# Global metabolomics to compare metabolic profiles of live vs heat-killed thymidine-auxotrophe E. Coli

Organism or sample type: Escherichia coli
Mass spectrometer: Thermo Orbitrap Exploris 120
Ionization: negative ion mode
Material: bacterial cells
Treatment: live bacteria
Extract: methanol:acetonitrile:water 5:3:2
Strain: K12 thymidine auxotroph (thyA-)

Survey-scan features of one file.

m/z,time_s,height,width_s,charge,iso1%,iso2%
256.846,233,1.0e5,23,-,-,-
134.898,234,9.7e4,4,-,-,-
176.859,234,6.4e4,2,-,-,-
156.895,234,4.4e5,8,-,-,-
200.893,234,5.8e5,6,-,-,-
136.899,234,7.8e4,2,-,-,-
164.896,234,3.6e5,9,-,-,-
384.968,235,6.9e4,11,-,-,-
195.906,235,5.3e5,8,-,-,-
94.925,235,4.5e5,4,-,-,-
274.879,236,2.6e5,16,-,-,-
339.003,236,1.5e5,8,-,-,-
117.929,236,4.8e5,4,-,-,-
127.001,236,5.9e5,5,-,-,-
119.947,236,9.9e4,14,-,-,-
176.895,236,6.3e4,19,-,-,-
272.883,237,5.3e5,24,-,-,-
195.906,237,5.3e5,26,-,-,-
164.895,237,3.3e5,2,-,-,-
99.006,237,1.8e5,15,-,-,-
273.883,237,1.1e5,23,1,19,-
74.962,237,1.0e5,12,-,-,-
181.009,237,6.2e4,5,-,-,-
192.911,237,1.8e5,16,-,-,-
156.895,237,4.7e5,4,-,-,-
222.937,238,7.9e4,14,-,-,-
118.970,238,7.0e4,9,-,-,-
116.972,238,1.9e5,13,-,-,-
102.957,239,1.2e5,31,-,-,-
117.929,239,4.9e5,2,-,-,-
89.024,240,2.5e5,2,-,-,-
116.934,240,6.4e4,2,-,-,-
117.929,241,4.6e5,2,-,-,-
112.986,242,2.6e5,2,-,-,-
166.994,242,1.4e5,21,-,-,-
161.894,242,3.9e5,17,-,-,-
94.981,243,2.3e5,2,-,-,-
132.900,243,2.2e5,11,-,-,-
120.032,243,3.5e5,1,-,-,-
159.894,243,6.3e5,17,-,-,-
89.024,243,2.5e5,13,-,-,-
160.893,244,6.7e5,17,-,-,-
112.986,244,2.6e5,3,-,-,-
83.025,244,2.4e5,6,-,-,-
159.894,245,6.7e5,1,-,-,-
141.017,245,5.7e5,2,-,-,-
120.032,245,3.6e5,9,-,-,-
65.015,245,2.3e5,6,-,-,-
238.870,246,6.3e5,19,-,-,-
192.911,246,1.6e5,25,-,-,-
112.986,246,2.8e5,3,-,-,-
126.965,246,6.0e5,8,-,-,-
161.894,246,4.2e5,4,-,-,-
127.001,247,3.9e5,4,-,-,-
161.894,248,4.4e5,2,-,-,-
94.981,248,2.1e5,1,-,-,-
106.041,249,1.5e5,9,-,-,-
112.986,249,2.7e5,2,-,-,-
98.972,249,1.6e5,6,-,-,-
159.894,250,7.1e5,6,-,-,-
65.015,250,1.8e5,2,-,-,-
121.030,250,9.6e4,4,-,-,-
234.872,251,5.7e5,25,-,-,-
127.001,251,4.0e5,4,-,-,-
117.929,252,3.4e5,5,-,-,-
92.928,252,1.1e5,11,-,-,-
200.893,252,8.3e4,10,-,-,-
112.986,252,3.0e5,5,-,-,-
164.896,253,4.7e5,2,-,-,-
121.030,253,9.1e4,1,-,-,-
156.895,253,6.8e5,16,-,-,-
120.032,253,3.7e5,5,-,-,-
159.894,254,7.3e5,2,-,-,-
126.965,254,6.0e5,2,-,-,-
161.894,254,4.6e5,5,-,-,-
65.015,254,1.6e5,15,-,-,-
83.025,254,3.3e5,10,-,-,-
89.024,255,2.2e5,3,-,-,-
98.972,255,1.4e5,16,-,-,-
159.894,255,7.4e5,1,-,-,-
126.965,255,6.0e5,2,-,-,-
121.030,256,7.6e4,2,-,-,-
161.894,256,4.7e5,4,-,-,-
112.986,256,3.0e5,2,-,-,-
83.025,256,3.1e5,3,-,-,-
120.032,257,3.7e5,3,-,-,-
121.030,257,8.9e4,1,-,-,-
121.030,258,8.8e4,1,-,-,-
238.870,259,7.0e5,17,1,2,-
117.929,259,3.1e5,2,-,-,-
112.986,259,3.0e5,1,-,-,-
120.032,260,3.4e5,2,-,-,-
89.024,260,2.2e5,5,-,-,-
294.831,260,6.6e4,34,-,-,-
121.030,261,9.3e4,3,-,-,-
126.965,262,6.0e5,8,-,-,-
161.894,262,4.7e5,3,-,-,-
120.032,263,3.7e5,2,-,-,-
117.929,263,3.0e5,11,-,-,-
136.892,263,5.0e5,2,-,-,-
